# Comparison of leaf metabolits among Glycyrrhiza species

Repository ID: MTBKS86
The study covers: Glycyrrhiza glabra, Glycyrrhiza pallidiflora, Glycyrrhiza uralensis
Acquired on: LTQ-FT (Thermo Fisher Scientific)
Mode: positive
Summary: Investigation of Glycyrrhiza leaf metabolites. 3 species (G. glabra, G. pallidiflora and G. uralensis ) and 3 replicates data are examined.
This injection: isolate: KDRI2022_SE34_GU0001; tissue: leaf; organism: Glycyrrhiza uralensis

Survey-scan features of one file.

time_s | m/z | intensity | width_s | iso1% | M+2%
1543 | 406.244 | 2.0e4 | 8 | - | -
1544 | 697.162 | 5.9e4 | 11 | 45 | -
1544 | 510.255 | 4.5e4 | 11 | 23 | -
1544 | 404.155 | 3.7e4 | 11 | - | -
1544 | 610.275 | 1.7e4 | 80 | - | -
1546 | 515.210 | 4.0e4 | 10 | 24 | -
1546 | 379.100 | 3.7e4 | 12 | - | -
1546 | 374.145 | 2.0e4 | 10 | - | -
1547 | 377.042 | 3.6e4 | 22 | - | -
1549 | 235.181 | 9.4e4 | 7 | - | -
1549 | 379.039 | 2.9e4 | 30 | 12 | 43
1551 | 705.164 | 3.8e4 | 13 | 25 | -
1551 | 683.183 | 3.0e4 | 14 | 36 | -
1551 | 377.146 | 1.7e4 | 7 | - | -
1556 | 705.237 | 8.6e4 | 10 | 33 | 5
1556 | 460.218 | 7.2e4 | 14 | 25 | -
1556 | 700.282 | 5.9e4 | 10 | 48 | -
1556 | 381.618 | 1.8e4 | 9 | - | -
1557 | 309.999 | 3.4e4 | 12 | - | -
1557 | 587.137 | 2.4e4 | 17 | 25 | -
1557 | 665.172 | 2.3e4 | 14 | - | -
1559 | 439.197 | 3.6e4 | 12 | 22 | -
1559 | 497.183 | 2.8e4 | 14 | 23 | -
1559 | 497.194 | 2.6e4 | 12 | 17 | -
1559 | 492.228 | 2.6e4 | 11 | 23 | -
1559 | 413.179 | 1.8e4 | 7 | - | -
1559 | 535.202 | 1.7e4 | 9 | - | -
1561 | 409.184 | 2.3e4 | 12 | - | -
1563 | 271.189 | 2.5e4 | 6 | - | -
1565 | 713.157 | 2.8e4 | 23 | 24 | -
1565 | 408.187 | 1.7e4 | 13 | - | -
1565 | 565.134 | 1.7e4 | 16 | - | -
1566 | 352.160 | 7.5e4 | 12 | 15 | -
1566 | 357.116 | 5.1e4 | 12 | 21 | -
1568 | 308.002 | 4.0e4 | 11 | - | -
1568 | 271.188 | 2.9e4 | 51 | - | -
1570 | 348.571 | 2.6e4 | 8 | - | -
1571 | 377.042 | 3.6e4 | 9 | - | -
1571 | 409.085 | 3.1e4 | 11 | - | -
1571 | 349.083 | 2.4e4 | 9 | - | -
